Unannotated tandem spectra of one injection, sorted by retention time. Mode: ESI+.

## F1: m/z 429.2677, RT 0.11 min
BEGIN PEAKS
83.0502 / 78
89.0611 / 303
103.0758 / 282
111.0449 / 69
119.0645 / 40
125.0606 / 49
129.0558 / 64
133.0869 / 52
147.1021 / 44
153.0554 / 42
155.0723 / 999
215.0948 / 230
326.1743 / 46
326.9806 / 45
339.3784 / 38
409.4523 / 39
END PEAKS

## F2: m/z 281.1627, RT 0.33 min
BEGIN PEAKS
112.8959 / 24
114.0915 / 483
114.8933 / 10
115.0948 / 29
158.1174 / 130
159.1209 / 13
207.0141 / 11
245.1855 / 999
246.1888 / 141
END PEAKS

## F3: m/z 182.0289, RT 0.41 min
BEGIN PEAKS
90.9481 / 31
91.0546 / 52
113.9638 / 205
116.9663 / 183
119.0493 / 138
123.0441 / 236
130.9818 / 169
131.9740 / 152
136.0756 / 610
137.0792 / 66
141.9584 / 36
144.9973 / 126
147.0439 / 106
156.9972 / 65
158.0165 / 39
159.0129 / 999
159.9690 / 75
160.0133 / 113
161.0089 / 40
165.0543 / 260
166.0579 / 28
175.0081 / 27
END PEAKS

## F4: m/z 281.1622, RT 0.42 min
BEGIN PEAKS
89.0602 / 28
107.0706 / 26
114.0915 / 473
115.0949 / 27
132.1015 / 13
136.0617 / 63
148.0618 / 15
150.0773 / 33
158.1174 / 125
164.0568 / 11
175.0503 / 16
177.0641 / 15
178.0717 / 14
193.0968 / 19
219.0762 / 84
220.0800 / 21
237.0866 / 35
245.1856 / 999
246.1888 / 132
268.8908 / 25
END PEAKS

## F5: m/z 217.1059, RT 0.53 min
BEGIN PEAKS
83.0497 / 74
85.0289 / 21
85.0653 / 14
87.0445 / 13
89.0237 / 12
89.0601 / 50
95.0495 / 10
101.0600 / 71
111.0443 / 279
112.0474 / 21
127.0754 / 24
129.0546 / 147
141.0003 / 13
147.0649 / 14
155.0701 / 477
156.0736 / 49
172.9529 / 11
173.0807 / 437
174.0839 / 45
199.0963 / 42
200.0426 / 19
217.1051 / 999
END PEAKS

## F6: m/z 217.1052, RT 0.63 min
BEGIN PEAKS
83.0496 / 75
85.0653 / 16
87.0443 / 13
89.0238 / 13
89.0601 / 54
95.0494 / 10
101.0600 / 76
111.0442 / 253
112.0476 / 21
127.0753 / 29
129.0546 / 146
130.0582 / 10
141.0006 / 14
147.0649 / 13
155.0701 / 466
156.0734 / 55
173.0806 / 441
174.0840 / 46
194.9432 / 24
199.0963 / 49
200.0427 / 31
217.1049 / 999
END PEAKS

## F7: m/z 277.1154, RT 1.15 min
BEGIN PEAKS
88.0762 / 599
89.0609 / 20
111.0456 / 28
129.0554 / 22
149.0253 / 312
155.0698 / 119
173.0833 / 107
192.0766 / 177
213.9249 / 24
215.1564 / 19
217.1088 / 36
250.0521 / 26
254.9130 / 28
255.9174 / 23
261.1333 / 156
272.9244 / 27
277.1154 / 999
END PEAKS

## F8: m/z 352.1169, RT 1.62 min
BEGIN PEAKS
77.4454 / 25
80.3924 / 29
87.7413 / 24
108.6151 / 27
148.5988 / 31
253.8911 / 33
352.1160 / 999
END PEAKS

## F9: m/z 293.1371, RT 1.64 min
BEGIN PEAKS
87.0452 / 46
88.0769 / 54
125.1085 / 111
141.1037 / 46
202.1103 / 44
231.1147 / 42
250.0851 / 33
293.1369 / 999
END PEAKS

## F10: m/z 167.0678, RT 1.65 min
BEGIN PEAKS
84.9602 / 175
102.9706 / 70
105.9632 / 12
109.0650 / 19
115.9703 / 15
116.9663 / 167
120.9809 / 61
123.0917 / 27
124.0756 / 16
126.0914 / 999
127.0754 / 82
127.0950 / 33
139.9820 / 114
144.9610 / 34
149.0234 / 24
149.0707 / 39
154.9694 / 17
167.0676 / 42
END PEAKS

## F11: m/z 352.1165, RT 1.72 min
BEGIN PEAKS
88.0770 / 43
100.1135 / 146
121.0647 / 40
129.1615 / 38
193.1419 / 42
222.9510 / 37
352.1159 / 999
END PEAKS

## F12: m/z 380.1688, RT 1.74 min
BEGIN PEAKS
130.1604 / 999
133.9214 / 431
190.1568 / 518
193.9320 / 503
214.0606 / 746
317.8964 / 535
363.1479 / 493
END PEAKS

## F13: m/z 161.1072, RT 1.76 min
BEGIN PEAKS
80.9455 / 38
98.9558 / 22
114.9710 / 32
115.9701 / 35
116.9663 / 257
133.0759 / 7
137.9868 / 53
138.9857 / 68
139.9820 / 524
146.0836 / 31
161.1071 / 999
END PEAKS

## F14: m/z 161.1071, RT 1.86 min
BEGIN PEAKS
79.9494 / 9
80.9455 / 41
84.9604 / 6
90.9481 / 16
92.0500 / 6
98.9557 / 19
108.9583 / 10
114.9710 / 39
115.9702 / 43
116.9663 / 297
119.0605 / 159
120.0637 / 9
132.9586 / 10
133.0760 / 8
134.9739 / 29
137.9868 / 66
138.9857 / 66
139.9820 / 568
145.0394 / 19
146.0836 / 26
150.9686 / 6
161.1072 / 999
END PEAKS

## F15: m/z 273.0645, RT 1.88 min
BEGIN PEAKS
100.9913 / 58
119.0016 / 185
123.1169 / 24
126.0914 / 16
135.1167 / 36
137.0120 / 128
145.0169 / 59
159.0327 / 15
161.0117 / 14
163.0276 / 999
164.0310 / 54
173.0803 / 12
181.0381 / 336
182.0419 / 21
187.0277 / 13
188.0799 / 25
203.0230 / 17
214.0579 / 37
231.0850 / 20
255.0539 / 48
257.0641 / 34
273.0643 / 828
END PEAKS

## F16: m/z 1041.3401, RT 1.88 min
BEGIN PEAKS
151.0362 / 72
279.0809 / 271
295.0456 / 202
313.0563 / 355
335.0383 / 527
336.0486 / 52
423.0921 / 389
424.0953 / 61
445.0741 / 225
463.0855 / 769
464.0888 / 149
467.0569 / 215
485.0685 / 137
529.1578 / 88
551.1383 / 772
552.1415 / 135
573.1201 / 947
574.1231 / 245
701.1667 / 999
702.1696 / 284
807.2305 / 212
808.2367 / 64
END PEAKS

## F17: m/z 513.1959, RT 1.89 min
BEGIN PEAKS
129.0524 / 15
151.0340 / 180
173.0183 / 51
173.0806 / 28
187.0079 / 17
213.0232 / 16
253.0545 / 27
257.0497 / 138
257.0987 / 117
258.0515 / 24
258.1026 / 15
259.0751 / 31
279.0811 / 999
280.0844 / 131
281.0853 / 10
297.0450 / 10
385.0970 / 33
END PEAKS

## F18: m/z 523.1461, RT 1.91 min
BEGIN PEAKS
116.9649 / 21
134.9756 / 19
160.9919 / 19
163.0302 / 13
173.9999 / 17
176.9870 / 12
178.9999 / 273
180.0055 / 16
271.0260 / 135
272.0288 / 20
273.0635 / 47
276.0333 / 12
287.9991 / 12
288.0284 / 241
289.0361 / 999
290.0389 / 150
291.0425 / 68
291.0791 / 18
306.0391 / 61
307.0507 / 39
END PEAKS

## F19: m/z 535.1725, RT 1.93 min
BEGIN PEAKS
151.0340 / 178
173.0186 / 49
214.0584 / 63
257.1031 / 22
259.1194 / 13
261.0732 / 13
273.0676 / 10
279.0385 / 38
279.0528 / 56
279.0810 / 999
280.0845 / 144
301.1266 / 251
302.1300 / 39
407.0862 / 36
535.1802 / 85
END PEAKS

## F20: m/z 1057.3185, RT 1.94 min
BEGIN PEAKS
151.0361 / 62
192.8341 / 34
279.0811 / 475
301.0674 / 161
311.0232 / 173
313.0608 / 35
401.0333 / 31
429.1121 / 279
439.0649 / 258
440.0771 / 42
447.2274 / 35
461.0512 / 115
479.0629 / 44
567.1141 / 268
588.1041 / 55
589.0922 / 999
590.0950 / 319
591.1037 / 118
672.1328 / 37
716.7155 / 34
717.1516 / 65
931.6465 / 36
END PEAKS

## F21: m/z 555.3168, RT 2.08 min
BEGIN PEAKS
145.0755 / 132
159.1688 / 14
176.8405 / 14
189.0650 / 32
221.0661 / 16
289.1222 / 50
289.1519 / 999
290.1556 / 167
459.7949 / 17
461.5481 / 17
503.5181 / 16
END PEAKS

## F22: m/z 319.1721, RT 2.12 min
BEGIN PEAKS
319.1723 / 999
END PEAKS

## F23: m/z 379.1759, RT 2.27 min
BEGIN PEAKS
114.1287 / 7
188.0794 / 74
189.0842 / 7
189.1008 / 6
214.0582 / 44
251.0823 / 6
319.1168 / 6
335.1394 / 7
336.1457 / 28
337.1470 / 5
362.1219 / 158
363.1237 / 34
379.1758 / 999
END PEAKS

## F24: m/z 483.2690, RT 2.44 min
BEGIN PEAKS
83.0860 / 219
84.0893 / 17
101.0963 / 10
121.0761 / 29
123.0917 / 25
124.0757 / 14
149.0708 / 137
150.0744 / 12
167.0813 / 999
168.0849 / 95
179.0814 / 13
193.0968 / 27
249.1593 / 108
250.1626 / 19
267.1699 / 11
END PEAKS

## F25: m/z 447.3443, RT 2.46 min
BEGIN PEAKS
84.9608 / 10
100.1136 / 13
123.0928 / 11
151.0882 / 14
159.0343 / 14
163.0299 / 12
182.1903 / 347
183.1940 / 51
203.0256 / 31
229.0419 / 32
247.0506 / 23
255.0576 / 26
273.0636 / 62
301.0114 / 32
301.0591 / 999
302.0666 / 23
319.0697 / 426
320.0763 / 11
403.1245 / 11
END PEAKS

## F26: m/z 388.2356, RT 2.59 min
BEGIN PEAKS
95.0163 / 65
103.0757 / 999
104.0789 / 63
109.0318 / 82
111.0443 / 24
121.0318 / 30
135.0472 / 228
136.0491 / 14
145.0678 / 18
147.0471 / 154
147.1014 / 458
148.1048 / 47
155.0701 / 121
165.0576 / 37
173.0805 / 43
179.0732 / 60
191.0733 / 47
217.1069 / 26
223.0991 / 26
235.0991 / 50
353.1985 / 43
371.2078 / 31
END PEAKS

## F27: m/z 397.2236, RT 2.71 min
BEGIN PEAKS
77.0066 / 22
87.0454 / 24
89.0602 / 32
95.0163 / 206
103.0756 / 999
104.0802 / 50
109.0318 / 102
115.0765 / 14
121.0331 / 59
123.0930 / 20
133.0879 / 19
135.0472 / 78
145.0678 / 33
147.0471 / 171
147.1013 / 98
148.0511 / 17
165.0575 / 42
179.0757 / 29
189.0970 / 17
191.0732 / 58
193.0680 / 18
257.1423 / 19
END PEAKS

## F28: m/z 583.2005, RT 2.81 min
BEGIN PEAKS
193.0969 / 16
303.0945 / 999
304.0976 / 171
305.1004 / 13
END PEAKS

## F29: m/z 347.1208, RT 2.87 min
BEGIN PEAKS
89.0611 / 9
175.0450 / 9
303.1365 / 5
347.1209 / 999
END PEAKS

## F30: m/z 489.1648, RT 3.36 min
BEGIN PEAKS
89.0601 / 46
103.0756 / 78
119.0017 / 14
133.0860 / 23
145.0161 / 33
147.1014 / 23
149.0708 / 19
163.0275 / 233
181.0380 / 83
207.0535 / 41
251.0797 / 999
252.0831 / 101
255.0533 / 69
273.0639 / 403
274.0673 / 47
291.0746 / 123
292.0783 / 18
299.0792 / 16
317.0898 / 65
361.1163 / 383
362.1197 / 71
489.1640 / 967
END PEAKS

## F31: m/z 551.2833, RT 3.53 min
BEGIN PEAKS
550.2807 / 21
551.2827 / 999
END PEAKS

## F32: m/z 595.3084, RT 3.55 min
BEGIN PEAKS
594.3075 / 21
595.3087 / 999
END PEAKS

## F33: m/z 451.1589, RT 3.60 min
BEGIN PEAKS
83.0496 / 16
89.0601 / 39
103.0756 / 98
111.0442 / 42
127.0753 / 12
129.0547 / 22
133.0858 / 19
147.1013 / 26
155.0701 / 225
156.0739 / 11
173.0807 / 122
175.0499 / 21
217.1068 / 118
219.0760 / 233
237.0866 / 35
261.1327 / 54
263.1021 / 11
281.1129 / 16
407.1692 / 16
433.2062 / 48
434.2086 / 18
451.1582 / 999
END PEAKS

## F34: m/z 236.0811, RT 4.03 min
BEGIN PEAKS
83.0496 / 51
83.0860 / 54
111.0444 / 63
111.0806 / 46
119.0017 / 61
124.0464 / 62
137.0122 / 41
137.0600 / 90
146.0411 / 36
155.0701 / 726
156.0736 / 69
159.0328 / 71
159.0672 / 81
163.0275 / 363
172.0565 / 55
173.0802 / 35
181.0382 / 138
181.0620 / 96
203.0225 / 53
214.0852 / 290
229.0745 / 74
236.0802 / 999
END PEAKS

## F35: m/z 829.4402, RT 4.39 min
BEGIN PEAKS
83.0496 / 75
87.0445 / 48
89.0601 / 322
109.0650 / 45
111.0443 / 165
127.0754 / 53
129.0546 / 62
133.0859 / 168
137.0596 / 84
155.0701 / 999
156.0734 / 86
173.0807 / 374
174.0839 / 33
181.0856 / 39
199.0963 / 65
217.1068 / 281
218.1100 / 33
261.1328 / 157
305.1588 / 45
389.1801 / 98
433.2063 / 87
477.2323 / 69
END PEAKS

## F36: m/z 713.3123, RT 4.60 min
BEGIN PEAKS
83.0497 / 56
89.0602 / 49
107.0705 / 89
111.0442 / 193
129.0546 / 50
155.0701 / 999
156.0734 / 89
173.0807 / 360
199.0961 / 41
217.1068 / 563
218.1102 / 62
219.0761 / 598
220.0794 / 72
261.1328 / 118
263.1021 / 58
281.1126 / 116
325.1389 / 65
389.1801 / 85
433.2063 / 303
434.2098 / 79
435.1725 / 63
713.3118 / 85
END PEAKS

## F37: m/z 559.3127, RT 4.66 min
BEGIN PEAKS
83.0860 / 69
89.0601 / 21
103.0757 / 17
106.0651 / 10
123.0917 / 149
149.0708 / 178
150.0744 / 16
155.0700 / 25
167.0813 / 999
168.0849 / 92
173.0808 / 11
193.0606 / 11
249.1592 / 21
297.1337 / 13
315.1447 / 49
316.1469 / 11
341.1239 / 16
342.1159 / 16
359.1344 / 400
360.1375 / 86
441.2126 / 83
442.2155 / 29
END PEAKS

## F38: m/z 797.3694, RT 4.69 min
BEGIN PEAKS
83.0496 / 64
111.0442 / 185
129.0546 / 73
149.0707 / 77
155.0700 / 999
156.0733 / 115
173.0806 / 311
175.0501 / 56
193.0969 / 145
213.1017 / 69
217.1067 / 252
231.1125 / 102
241.0966 / 57
259.1072 / 386
260.1104 / 61
261.1329 / 53
285.1226 / 51
303.1331 / 117
365.1702 / 69
433.2059 / 78
475.2055 / 66
797.3692 / 193
END PEAKS

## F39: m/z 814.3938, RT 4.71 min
BEGIN PEAKS
111.0442 / 185
129.0562 / 77
149.0709 / 72
155.0700 / 999
156.0756 / 120
173.0806 / 344
193.0969 / 165
213.1052 / 56
217.1068 / 301
218.1137 / 75
231.1124 / 104
241.0964 / 55
259.1072 / 449
260.1112 / 70
303.1334 / 113
365.1701 / 86
389.1796 / 67
433.2064 / 93
434.2090 / 66
475.2061 / 68
797.3685 / 430
798.3723 / 232
END PEAKS

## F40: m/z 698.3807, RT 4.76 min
BEGIN PEAKS
83.0496 / 68
89.0601 / 200
111.0442 / 264
129.0546 / 188
133.0859 / 116
155.0701 / 999
156.0734 / 94
161.0807 / 104
173.0807 / 599
187.0963 / 239
217.1067 / 345
227.1275 / 78
261.1329 / 148
373.1856 / 76
376.1326 / 67
389.1797 / 67
403.1956 / 72
417.2114 / 77
433.2063 / 252
434.2093 / 69
461.2375 / 79
681.3689 / 85
END PEAKS

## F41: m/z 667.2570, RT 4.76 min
BEGIN PEAKS
83.0496 / 17
89.0601 / 14
107.0705 / 14
111.0442 / 55
129.0544 / 23
155.0700 / 295
173.0807 / 135
217.1068 / 118
219.0760 / 177
237.0861 / 18
261.1328 / 53
263.1020 / 18
281.1127 / 29
325.1389 / 25
345.1540 / 17
389.1800 / 71
391.1463 / 12
433.2057 / 36
435.1750 / 38
493.2148 / 24
519.1907 / 26
667.2574 / 999
END PEAKS

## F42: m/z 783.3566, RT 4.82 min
BEGIN PEAKS
83.0496 / 70
99.0443 / 93
101.0600 / 79
111.0443 / 475
129.0546 / 250
147.0670 / 71
149.0709 / 226
155.0701 / 999
156.0737 / 74
173.0807 / 614
185.0807 / 224
193.0971 / 117
217.1069 / 481
229.1071 / 141
259.1075 / 300
365.1701 / 119
389.1794 / 98
401.1805 / 276
433.2055 / 155
617.2798 / 333
618.2833 / 133
783.3525 / 216
END PEAKS

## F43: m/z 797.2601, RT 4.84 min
BEGIN PEAKS
130.1589 / 26
145.0159 / 12
155.0702 / 58
163.0275 / 60
173.0806 / 19
181.0381 / 23
207.0535 / 14
217.1069 / 24
251.0797 / 653
252.0829 / 59
255.0530 / 26
273.0638 / 173
274.0670 / 20
291.0745 / 44
317.0902 / 60
361.1163 / 999
362.1197 / 165
363.1218 / 20
471.1530 / 258
472.1565 / 70
577.2155 / 65
578.2192 / 19
END PEAKS

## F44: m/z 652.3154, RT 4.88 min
BEGIN PEAKS
83.0496 / 86
101.0599 / 28
111.0442 / 181
112.0475 / 60
127.0753 / 50
129.0545 / 43
155.0700 / 999
156.0734 / 475
157.0749 / 201
158.0778 / 28
173.0806 / 232
174.0839 / 115
175.0858 / 59
199.0962 / 25
217.1066 / 260
218.1100 / 168
219.1119 / 105
391.1854 / 30
435.2114 / 28
607.2852 / 52
608.2875 / 25
652.3137 / 127
END PEAKS

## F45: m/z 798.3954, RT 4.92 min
BEGIN PEAKS
83.0496 / 65
89.0602 / 54
111.0442 / 172
129.0546 / 57
149.0708 / 39
155.0701 / 999
156.0735 / 119
173.0807 / 338
174.0840 / 37
193.0970 / 67
199.0964 / 37
217.1068 / 277
218.1102 / 43
231.1124 / 52
259.1073 / 195
260.1106 / 68
261.1335 / 75
303.1334 / 54
389.1802 / 57
433.2063 / 79
781.3828 / 127
782.3870 / 61
END PEAKS

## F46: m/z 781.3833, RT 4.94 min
BEGIN PEAKS
83.0496 / 69
89.0601 / 79
101.0600 / 28
111.0442 / 146
113.0599 / 22
127.0754 / 49
129.0546 / 65
133.0859 / 31
137.0596 / 38
155.0700 / 999
156.0735 / 82
173.0807 / 339
174.0840 / 31
199.0962 / 39
217.1067 / 291
218.1101 / 33
261.1328 / 79
389.1799 / 65
433.2061 / 66
605.2803 / 30
649.3051 / 23
781.3837 / 40
END PEAKS

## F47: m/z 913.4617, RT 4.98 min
BEGIN PEAKS
83.0496 / 71
89.0601 / 163
101.0600 / 29
109.0650 / 31
111.0442 / 163
127.0754 / 44
129.0546 / 52
133.0858 / 68
137.0596 / 62
155.0701 / 999
156.0734 / 84
173.0807 / 352
174.0842 / 31
181.0857 / 33
199.0962 / 54
217.1068 / 307
218.1102 / 28
261.1328 / 115
305.1587 / 30
389.1800 / 68
433.2060 / 73
477.2318 / 29
END PEAKS

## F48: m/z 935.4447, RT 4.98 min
BEGIN PEAKS
155.0721 / 9
503.2474 / 6
719.3428 / 7
935.4442 / 999
END PEAKS

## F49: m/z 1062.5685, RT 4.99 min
BEGIN PEAKS
83.0496 / 65
89.0601 / 203
109.0649 / 42
111.0442 / 149
127.0753 / 47
129.0546 / 60
133.0858 / 115
137.0596 / 79
155.0700 / 999
156.0733 / 82
173.0806 / 383
181.0855 / 51
199.0961 / 70
217.1067 / 304
218.1100 / 33
261.1328 / 157
305.1587 / 44
389.1796 / 73
433.2061 / 90
477.2322 / 54
649.3051 / 40
693.3317 / 46
END PEAKS

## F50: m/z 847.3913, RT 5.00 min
BEGIN PEAKS
155.0722 / 14
200.2370 / 51
524.1956 / 6
847.3919 / 999
END PEAKS

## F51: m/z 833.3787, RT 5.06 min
BEGIN PEAKS
83.0496 / 96
101.0600 / 53
111.0443 / 397
123.0806 / 41
127.0753 / 38
129.0546 / 193
147.0649 / 70
155.0701 / 999
156.0734 / 82
173.0807 / 436
174.0842 / 39
175.0749 / 46
185.0805 / 34
199.0963 / 37
217.1068 / 370
218.1102 / 43
229.1067 / 140
261.1327 / 35
389.1799 / 85
433.2062 / 142
649.3047 / 44
833.3768 / 647
END PEAKS

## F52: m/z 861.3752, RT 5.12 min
BEGIN PEAKS
107.0705 / 72
111.0442 / 210
129.0546 / 68
149.0708 / 350
155.0701 / 999
156.0735 / 87
173.0807 / 264
175.0865 / 82
193.0970 / 323
217.1068 / 369
219.0761 / 453
241.0967 / 85
259.1073 / 322
261.1330 / 76
281.1129 / 81
303.1331 / 92
365.1701 / 383
366.1731 / 92
433.2064 / 172
435.1740 / 67
581.2696 / 116
861.3748 / 180
END PEAKS

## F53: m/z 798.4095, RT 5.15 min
BEGIN PEAKS
83.0497 / 52
89.0602 / 42
111.0443 / 130
127.0769 / 33
129.0548 / 54
137.0597 / 58
155.0701 / 999
156.0734 / 85
173.0807 / 317
199.0964 / 40
217.1068 / 300
218.1104 / 39
261.1330 / 139
389.1802 / 69
433.2062 / 173
434.2103 / 42
477.2318 / 61
605.2794 / 39
649.3053 / 109
650.3085 / 40
693.3321 / 185
694.3354 / 81
END PEAKS

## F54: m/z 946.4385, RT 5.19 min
BEGIN PEAKS
83.0496 / 61
107.0705 / 42
111.0443 / 175
129.0546 / 49
155.0701 / 999
156.0735 / 80
173.0807 / 308
217.1068 / 400
218.1102 / 43
219.0761 / 424
220.0794 / 55
261.1329 / 92
263.1021 / 44
281.1128 / 77
325.1389 / 52
389.1801 / 78
433.2064 / 205
434.2097 / 45
435.1743 / 58
649.3057 / 107
929.4111 / 115
930.4139 / 62
END PEAKS

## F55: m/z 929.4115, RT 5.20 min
BEGIN PEAKS
83.0496 / 60
107.0704 / 37
111.0442 / 163
127.0753 / 43
129.0546 / 47
155.0701 / 999
156.0733 / 82
173.0807 / 289
217.1067 / 356
218.1100 / 35
219.0760 / 382
220.0794 / 44
261.1328 / 80
263.1022 / 44
281.1126 / 57
325.1389 / 45
389.1799 / 66
433.2062 / 154
434.2090 / 37
435.1731 / 42
649.3058 / 67
929.4116 / 47
END PEAKS

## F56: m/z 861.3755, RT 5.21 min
BEGIN PEAKS
107.0704 / 94
111.0442 / 238
149.0708 / 381
155.0701 / 999
156.0733 / 94
173.0807 / 315
175.0501 / 73
175.0866 / 90
193.0969 / 320
213.1018 / 84
217.1067 / 432
219.0760 / 482
231.1126 / 82
259.1072 / 400
261.1329 / 94
281.1129 / 73
303.1335 / 78
323.1132 / 130
365.1700 / 340
433.2059 / 215
581.2701 / 79
861.3751 / 130
END PEAKS

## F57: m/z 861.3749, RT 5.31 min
BEGIN PEAKS
89.0610 / 74
107.0717 / 76
111.0444 / 225
129.0548 / 109
149.0709 / 337
155.0701 / 999
173.0832 / 324
175.0526 / 80
175.0893 / 85
193.0999 / 233
213.1053 / 71
217.1070 / 400
219.0761 / 346
231.1163 / 79
259.1073 / 310
261.1369 / 75
281.1182 / 69
323.1136 / 113
365.1697 / 224
433.2073 / 209
717.2604 / 193
861.3703 / 129
END PEAKS

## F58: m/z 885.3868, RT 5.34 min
BEGIN PEAKS
83.0496 / 56
111.0442 / 158
127.0753 / 37
129.0545 / 68
155.0700 / 999
156.0733 / 78
173.0806 / 361
199.0964 / 36
217.1067 / 371
218.1102 / 37
219.0760 / 446
220.0792 / 58
237.0863 / 38
261.1327 / 107
263.1021 / 46
281.1127 / 63
325.1389 / 67
389.1797 / 127
433.2061 / 122
435.1743 / 66
605.2794 / 63
885.3853 / 68
END PEAKS

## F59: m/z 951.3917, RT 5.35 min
BEGIN PEAKS
155.0722 / 10
473.1989 / 6
543.2405 / 6
647.2468 / 5
689.2991 / 5
759.3403 / 8
777.3515 / 8
907.4033 / 27
908.4048 / 15
951.3928 / 999
END PEAKS

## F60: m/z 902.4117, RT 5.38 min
BEGIN PEAKS
83.0496 / 51
111.0442 / 154
129.0546 / 54
155.0701 / 999
156.0735 / 83
173.0807 / 361
217.1068 / 404
218.1101 / 40
219.0761 / 474
220.0794 / 57
237.0864 / 44
261.1328 / 126
263.1023 / 52
281.1128 / 80
325.1389 / 85
389.1800 / 154
433.2063 / 168
434.2095 / 39
435.1743 / 79
605.2799 / 87
885.3850 / 136
886.3884 / 87
END PEAKS

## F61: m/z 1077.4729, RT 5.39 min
BEGIN PEAKS
83.0497 / 67
111.0442 / 204
129.0546 / 66
149.0708 / 280
155.0701 / 999
156.0735 / 78
173.0807 / 271
175.0502 / 69
175.0867 / 72
193.0970 / 238
213.1019 / 83
217.1067 / 369
219.0761 / 372
241.0965 / 61
259.1073 / 302
261.1330 / 84
303.1331 / 66
323.1132 / 60
365.1700 / 209
433.2059 / 137
581.2695 / 75
1077.4733 / 74
END PEAKS

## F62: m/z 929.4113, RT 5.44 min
BEGIN PEAKS
83.0496 / 62
107.0705 / 44
111.0443 / 177
129.0546 / 43
155.0701 / 999
156.0734 / 74
173.0808 / 295
217.1068 / 422
218.1105 / 47
219.0761 / 451
220.0795 / 57
261.1329 / 99
263.1020 / 49
281.1129 / 78
325.1388 / 71
389.1806 / 79
433.2062 / 222
434.2093 / 52
435.1740 / 67
649.3048 / 101
650.3093 / 39
929.4114 / 68
END PEAKS

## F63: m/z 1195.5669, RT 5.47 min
BEGIN PEAKS
111.0451 / 7
149.0730 / 9
155.0700 / 33
156.0756 / 11
173.0831 / 11
217.1102 / 12
259.1098 / 6
763.3928 / 11
1195.5698 / 999
END PEAKS

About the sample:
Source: Homo sapiens
Instrument: Q Exactive
Study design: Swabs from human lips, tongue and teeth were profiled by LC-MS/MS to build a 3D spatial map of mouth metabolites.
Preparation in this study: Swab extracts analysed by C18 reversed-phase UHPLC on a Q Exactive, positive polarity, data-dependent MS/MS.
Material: mouth swab
Method: C18 RP-UHPLC, Q Exactive, positive mode
Data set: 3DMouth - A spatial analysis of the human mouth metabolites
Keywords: Human, Swab, Mouth, Teeth
Accession: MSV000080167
